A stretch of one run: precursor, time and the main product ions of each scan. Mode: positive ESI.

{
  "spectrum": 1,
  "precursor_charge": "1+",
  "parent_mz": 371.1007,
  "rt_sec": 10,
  "mz": [91.936, 91.944, 91.957, 91.985, 91.995, 92.019, 92.043, 143.032, 191.811, 191.847, 191.888, 191.917, 191.998, 192.061, 192.079, 262.772, 343.216, 355.069],
  "height": [14, 14, 20, 9, 12, 8, 12, 13, 12, 10, 12, 9, 9, 9, 9, 10, 11, 100]
}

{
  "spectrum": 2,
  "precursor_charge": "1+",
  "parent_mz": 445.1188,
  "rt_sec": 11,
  "mz": [143.033, 173.094, 191.779, 191.800, 191.821, 191.858, 191.901, 191.960, 191.971, 192.012, 192.038, 192.072, 192.091, 192.167, 262.775, 343.217, 353.260, 429.088],
  "height": [11, 9, 11, 12, 19, 10, 15, 8, 10, 13, 8, 8, 9, 8, 10, 14, 9, 100]
}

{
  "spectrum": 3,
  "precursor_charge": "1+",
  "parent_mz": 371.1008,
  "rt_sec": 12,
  "mz": [91.927, 91.935, 91.943, 91.955, 91.985, 92.003, 92.041, 92.067, 143.033, 191.784, 191.804, 191.841, 191.886, 191.915, 192.017, 262.785, 343.224, 355.069],
  "height": [9, 15, 11, 13, 13, 9, 11, 12, 10, 9, 10, 13, 11, 14, 9, 9, 10, 100]
}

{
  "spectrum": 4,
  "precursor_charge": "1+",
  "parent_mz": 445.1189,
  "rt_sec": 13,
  "mz": [143.033, 191.769, 191.794, 191.815, 191.854, 191.895, 191.925, 191.955, 192.007, 192.030, 192.086, 262.778, 307.678, 317.030, 341.324, 343.222, 383.843, 429.088],
  "height": [15, 18, 8, 13, 9, 17, 11, 10, 13, 9, 12, 14, 9, 7, 8, 12, 7, 100]
}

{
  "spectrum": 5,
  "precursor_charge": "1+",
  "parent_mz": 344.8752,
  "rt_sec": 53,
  "mz": [91.960, 91.980, 91.986, 92.005, 143.029, 190.995, 191.844, 191.919, 192.003, 192.083, 214.056, 214.917, 230.030, 262.767, 276.025, 341.352, 341.401, 343.207],
  "height": [20, 18, 23, 19, 21, 79, 16, 19, 15, 16, 100, 92, 34, 16, 64, 17, 61, 18]
}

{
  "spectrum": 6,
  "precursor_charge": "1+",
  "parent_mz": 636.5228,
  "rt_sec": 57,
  "mz": [191.877, 191.912, 191.956, 192.070, 192.101, 262.769, 343.207, 348.941, 406.681, 467.142, 474.947, 520.603, 522.600, 572.117, 580.558, 600.554, 602.552, 622.127],
  "height": [11, 10, 16, 12, 12, 11, 14, 10, 11, 31, 10, 33, 55, 34, 15, 31, 100, 10]
}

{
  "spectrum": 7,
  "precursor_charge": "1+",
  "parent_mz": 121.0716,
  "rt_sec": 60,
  "mz": [61.039, 69.049, 69.054, 69.057, 69.065, 69.071, 69.082, 69.086, 69.092, 70.921, 91.957, 91.970, 91.980, 92.009, 92.020, 92.036, 92.047, 92.073],
  "height": [100, 13, 17, 14, 18, 25, 23, 14, 21, 15, 19, 16, 18, 14, 15, 15, 15, 14]
}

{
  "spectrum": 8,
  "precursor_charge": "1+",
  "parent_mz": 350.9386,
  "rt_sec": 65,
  "mz": [91.945, 91.961, 91.971, 91.989, 143.043, 158.912, 191.794, 191.815, 191.901, 191.930, 215.015, 230.990, 231.084, 252.971, 262.789, 291.012, 312.912, 341.393],
  "height": [6, 4, 3, 4, 3, 47, 4, 4, 4, 3, 4, 24, 5, 100, 3, 3, 3, 11]
}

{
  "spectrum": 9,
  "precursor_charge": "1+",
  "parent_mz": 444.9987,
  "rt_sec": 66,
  "mz": [143.024, 170.970, 191.865, 191.915, 191.938, 191.961, 191.980, 192.057, 252.972, 262.776, 317.221, 317.243, 341.269, 341.375, 343.215, 348.912, 426.982, 429.087],
  "height": [7, 4, 8, 6, 6, 4, 6, 7, 100, 6, 4, 4, 5, 21, 7, 4, 8, 21]
}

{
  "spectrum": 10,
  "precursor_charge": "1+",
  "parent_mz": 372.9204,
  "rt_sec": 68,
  "mz": [91.933, 91.966, 91.983, 91.993, 92.017, 143.027, 173.063, 180.894, 191.844, 191.903, 191.963, 192.039, 236.997, 252.971, 274.953, 341.354, 353.189, 354.912],
  "height": [4, 6, 4, 4, 4, 4, 4, 100, 5, 4, 4, 4, 5, 29, 62, 13, 8, 4]
}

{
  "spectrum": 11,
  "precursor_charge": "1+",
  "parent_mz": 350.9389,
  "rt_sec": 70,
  "mz": [91.937, 91.941, 91.972, 91.980, 91.988, 91.999, 92.023, 92.046, 143.030, 158.912, 191.822, 191.858, 191.953, 191.975, 230.989, 252.971, 341.373, 343.233],
  "height": [14, 12, 15, 11, 10, 11, 11, 11, 13, 64, 10, 16, 11, 11, 16, 100, 38, 11]
}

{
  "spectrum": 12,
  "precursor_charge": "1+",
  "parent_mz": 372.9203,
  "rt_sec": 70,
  "mz": [91.943, 91.948, 91.962, 91.980, 91.995, 92.041, 180.894, 191.817, 191.921, 191.937, 191.977, 192.012, 192.062, 252.971, 274.953, 341.395, 354.909, 357.065],
  "height": [6, 9, 7, 7, 6, 7, 100, 7, 6, 7, 7, 6, 6, 19, 64, 23, 13, 6]
}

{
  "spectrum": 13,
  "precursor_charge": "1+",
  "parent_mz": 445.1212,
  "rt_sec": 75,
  "mz": [143.036, 191.771, 191.822, 191.864, 191.898, 191.984, 191.992, 192.012, 192.091, 192.150, 262.792, 307.684, 317.300, 341.340, 341.397, 343.240, 348.941, 429.087],
  "height": [16, 16, 15, 14, 12, 9, 8, 11, 12, 7, 9, 9, 7, 10, 43, 11, 7, 100]
}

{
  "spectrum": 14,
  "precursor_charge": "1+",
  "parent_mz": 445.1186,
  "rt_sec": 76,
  "mz": [143.032, 191.815, 191.833, 191.895, 191.914, 191.934, 191.971, 192.022, 192.037, 262.783, 307.678, 317.225, 317.358, 341.015, 341.401, 343.227, 348.919, 429.087],
  "height": [15, 10, 10, 11, 13, 13, 13, 15, 14, 13, 10, 12, 8, 11, 40, 11, 8, 100]
}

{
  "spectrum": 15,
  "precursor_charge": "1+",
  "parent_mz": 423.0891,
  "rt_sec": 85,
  "mz": [143.029, 156.975, 191.782, 191.838, 191.854, 191.896, 191.917, 191.945, 191.971, 192.047, 192.123, 247.057, 262.781, 307.668, 317.332, 341.352, 341.404, 343.218],
  "height": [15, 9, 15, 9, 12, 10, 12, 16, 16, 12, 9, 100, 17, 12, 10, 10, 50, 17]
}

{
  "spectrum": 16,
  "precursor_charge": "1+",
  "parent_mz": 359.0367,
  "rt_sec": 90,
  "mz": [91.919, 91.925, 91.938, 91.966, 91.976, 92.024, 143.038, 185.071, 191.774, 191.809, 191.855, 191.943, 191.961, 192.021, 192.038, 262.786, 341.381, 343.232],
  "height": [5, 9, 9, 5, 7, 5, 8, 100, 9, 5, 10, 6, 6, 5, 5, 6, 18, 7]
}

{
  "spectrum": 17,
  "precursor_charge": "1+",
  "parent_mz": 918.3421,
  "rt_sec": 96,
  "mz": [262.768, 307.681, 341.378, 343.205, 348.931, 353.203, 467.142, 474.930, 480.169, 572.132, 626.225, 672.681, 772.283, 854.666],
  "height": [4, 2, 9, 5, 2, 2, 8, 3, 2, 8, 20, 9, 100, 14]
}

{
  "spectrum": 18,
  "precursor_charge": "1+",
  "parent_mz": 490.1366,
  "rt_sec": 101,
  "mz": [143.034, 156.980, 177.054, 191.768, 191.818, 191.927, 191.954, 191.974, 192.037, 262.774, 317.053, 317.220, 341.400, 343.216, 369.117, 467.036, 467.151, 474.914],
  "height": [11, 7, 56, 16, 16, 8, 11, 15, 13, 9, 7, 9, 41, 11, 100, 7, 23, 8]
}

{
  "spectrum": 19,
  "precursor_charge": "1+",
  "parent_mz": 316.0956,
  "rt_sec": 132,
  "mz": [91.911, 91.917, 91.931, 91.942, 91.962, 91.995, 92.014, 92.020, 143.034, 191.796, 191.830, 191.841, 191.902, 191.955, 192.031, 203.048, 213.068, 307.682],
  "height": [4, 9, 6, 4, 8, 5, 4, 6, 6, 5, 5, 7, 5, 5, 4, 100, 23, 4]
}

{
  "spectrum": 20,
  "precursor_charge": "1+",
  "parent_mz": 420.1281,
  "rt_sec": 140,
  "mz": [143.031, 156.977, 191.772, 191.809, 191.839, 191.855, 191.903, 191.929, 191.985, 192.005, 244.096, 250.173, 262.785, 307.672, 341.359, 341.417, 343.228, 407.482],
  "height": [9, 7, 11, 10, 5, 8, 11, 9, 8, 6, 100, 5, 9, 6, 33, 5, 11, 5]
}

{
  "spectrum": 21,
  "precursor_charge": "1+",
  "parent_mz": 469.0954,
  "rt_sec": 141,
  "mz": [143.030, 168.179, 191.825, 191.855, 191.872, 191.915, 191.944, 191.999, 192.022, 192.099, 262.783, 293.063, 307.671, 341.330, 341.377, 343.227, 348.930, 467.166],
  "height": [11, 7, 11, 11, 7, 8, 12, 10, 8, 7, 9, 100, 7, 7, 35, 10, 7, 26]
}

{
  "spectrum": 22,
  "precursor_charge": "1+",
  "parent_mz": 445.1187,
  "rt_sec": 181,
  "mz": [143.042, 191.777, 191.830, 191.866, 191.910, 191.929, 191.966, 192.018, 192.170, 262.783, 307.697, 317.218, 341.018, 341.253, 341.363, 343.228, 359.023, 429.088],
  "height": [15, 13, 15, 8, 12, 11, 9, 15, 8, 13, 10, 8, 8, 10, 41, 11, 8, 100]
}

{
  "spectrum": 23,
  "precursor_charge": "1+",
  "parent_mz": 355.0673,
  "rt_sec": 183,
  "mz": [91.960, 91.966, 91.989, 91.996, 143.042, 191.779, 191.846, 191.894, 191.924, 191.971, 197.067, 262.781, 266.999, 268.978, 285.009, 337.075, 341.363, 343.221],
  "height": [17, 18, 14, 10, 14, 16, 14, 10, 20, 12, 56, 15, 39, 18, 100, 10, 44, 11]
}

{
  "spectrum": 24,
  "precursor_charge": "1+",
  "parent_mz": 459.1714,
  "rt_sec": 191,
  "mz": [143.032, 156.977, 191.802, 191.846, 191.906, 191.922, 191.947, 191.966, 192.045, 197.092, 262.792, 307.676, 317.355, 326.134, 341.309, 341.414, 343.237, 441.160],
  "height": [15, 9, 9, 16, 9, 13, 8, 10, 8, 37, 10, 8, 8, 100, 8, 39, 9, 14]
}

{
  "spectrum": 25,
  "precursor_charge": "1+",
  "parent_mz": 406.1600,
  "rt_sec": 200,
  "mz": [143.033, 156.979, 191.795, 191.811, 191.850, 191.874, 191.930, 191.971, 192.004, 192.048, 212.115, 230.128, 262.784, 307.678, 317.363, 341.357, 343.226, 348.928],
  "height": [5, 4, 7, 8, 8, 7, 8, 8, 4, 6, 5, 100, 7, 4, 5, 22, 7, 4]
}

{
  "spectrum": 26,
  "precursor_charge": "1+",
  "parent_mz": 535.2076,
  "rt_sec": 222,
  "mz": [191.089, 192.095, 193.101, 210.128, 341.360],
  "height": [7, 26, 12, 100, 3]
}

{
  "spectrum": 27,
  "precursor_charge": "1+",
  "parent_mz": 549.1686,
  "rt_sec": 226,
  "mz": [143.029, 188.070, 191.780, 191.833, 191.854, 191.900, 191.972, 192.032, 205.097, 262.776, 307.667, 317.108, 341.363, 343.215, 348.924, 353.190, 467.152, 474.924],
  "height": [12, 71, 9, 9, 8, 7, 8, 6, 100, 10, 7, 8, 33, 8, 6, 6, 20, 10]
}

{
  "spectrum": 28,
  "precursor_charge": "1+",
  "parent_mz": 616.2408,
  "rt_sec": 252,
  "mz": [191.788, 191.953, 237.162, 255.174, 262.774, 283.169, 301.179, 307.706, 333.153, 341.383, 343.211, 351.162, 422.198, 440.209, 467.151, 474.954, 527.192, 572.176],
  "height": [8, 10, 8, 40, 8, 17, 41, 8, 7, 31, 12, 12, 45, 100, 23, 7, 30, 18]
}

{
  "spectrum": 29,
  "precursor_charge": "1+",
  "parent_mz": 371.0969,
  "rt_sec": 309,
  "mz": [91.974, 91.988, 92.010, 92.024, 92.069, 92.095, 143.037, 177.102, 191.772, 191.872, 191.949, 192.006, 195.065, 195.112, 262.777, 341.373, 343.220, 355.069],
  "height": [7, 5, 5, 5, 5, 5, 5, 10, 5, 6, 5, 4, 29, 100, 4, 14, 4, 23]
}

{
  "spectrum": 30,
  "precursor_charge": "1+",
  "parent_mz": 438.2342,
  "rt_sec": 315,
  "mz": [143.035, 191.769, 191.821, 191.837, 191.875, 191.895, 191.953, 191.994, 192.077, 262.108, 262.787, 263.149, 307.685, 317.068, 341.380, 341.422, 343.231, 394.244],
  "height": [11, 19, 9, 9, 10, 7, 11, 9, 9, 7, 9, 9, 8, 8, 27, 11, 11, 100]
}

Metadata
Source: Homo sapiens
Mass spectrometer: LTQ Orbitrap
Time: 48 h
Treatment: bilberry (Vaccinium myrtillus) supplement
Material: urine
Method: positive ionization, DDA, LTQ Orbitrap
Title: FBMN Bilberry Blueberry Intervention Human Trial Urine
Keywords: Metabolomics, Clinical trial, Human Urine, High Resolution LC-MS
